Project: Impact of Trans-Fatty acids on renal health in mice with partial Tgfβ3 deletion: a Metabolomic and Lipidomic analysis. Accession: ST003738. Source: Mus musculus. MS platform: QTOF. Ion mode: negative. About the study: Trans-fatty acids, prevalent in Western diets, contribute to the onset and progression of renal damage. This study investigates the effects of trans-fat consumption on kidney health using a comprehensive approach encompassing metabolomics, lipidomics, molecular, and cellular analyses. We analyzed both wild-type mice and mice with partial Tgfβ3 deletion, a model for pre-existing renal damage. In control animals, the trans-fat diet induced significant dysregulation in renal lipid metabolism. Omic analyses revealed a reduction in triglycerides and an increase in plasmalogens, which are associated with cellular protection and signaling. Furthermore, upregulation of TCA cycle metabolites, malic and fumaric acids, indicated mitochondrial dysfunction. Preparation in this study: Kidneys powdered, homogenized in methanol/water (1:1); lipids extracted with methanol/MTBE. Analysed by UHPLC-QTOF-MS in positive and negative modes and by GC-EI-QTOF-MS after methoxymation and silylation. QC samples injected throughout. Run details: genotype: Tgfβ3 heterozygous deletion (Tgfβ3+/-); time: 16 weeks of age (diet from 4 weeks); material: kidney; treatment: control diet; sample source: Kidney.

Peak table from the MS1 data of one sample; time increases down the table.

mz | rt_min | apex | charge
378.981 | 17.81 | 8.9e2 | -
791.527 | 17.83 | 3.6e3 | 1
790.532 | 17.83 | 3.3e3 | -
679.507 | 17.83 | 2.7e3 | 1
772.541 | 17.83 | 2.6e3 | -
644.598 | 17.83 | 1.5e3 | 1
758.591 | 17.85 | 2.2e3 | 1
817.401 | 17.85 | 2.2e3 | -
753.506 | 17.85 | 1.8e3 | 1
772.458 | 17.85 | 1.3e3 | -
922.658 | 17.85 | 1.3e3 | -
110.977 | 17.85 | 1.3e3 | -
848.510 | 17.85 | 1.2e3 | -
815.403 | 17.86 | 3.0e3 | -
689.536 | 17.86 | 2.7e3 | 1
743.456 | 17.86 | 2.0e3 | -
777.513 | 17.86 | 1.9e3 | 1
1030.932 | 17.86 | 1.6e3 | -
957.612 | 17.86 | 1.3e3 | -
373.045 | 17.86 | 1.1e3 | -
1024.934 | 17.86 | 9.3e2 | -
160.975 | 17.88 | 1.1e3 | -
57.951 | 17.88 | 1.0e3 | -
808.666 | 17.88 | 9.3e2 | -
832.461 | 17.88 | 9.0e2 | -
786.440 | 17.90 | 1.1e3 | -
131.951 | 17.90 | 9.7e2 | -
1050.938 | 17.90 | 9.6e2 | -
845.665 | 17.91 | 1.6e3 | -
818.398 | 17.91 | 1.2e3 | -
744.458 | 17.91 | 1.2e3 | -
1088.923 | 17.91 | 1.1e3 | -
225.006 | 17.91 | 1.0e3 | -
804.372 | 17.91 | 9.3e2 | -
710.629 | 17.93 | 3.7e3 | 1
166.042 | 17.93 | 9.2e2 | -
911.646 | 17.95 | 1.4e3 | -
294.182 | 17.95 | 9.8e2 | -
180.918 | 17.96 | 8.8e2 | -
194.923 | 17.98 | 9.8e2 | -
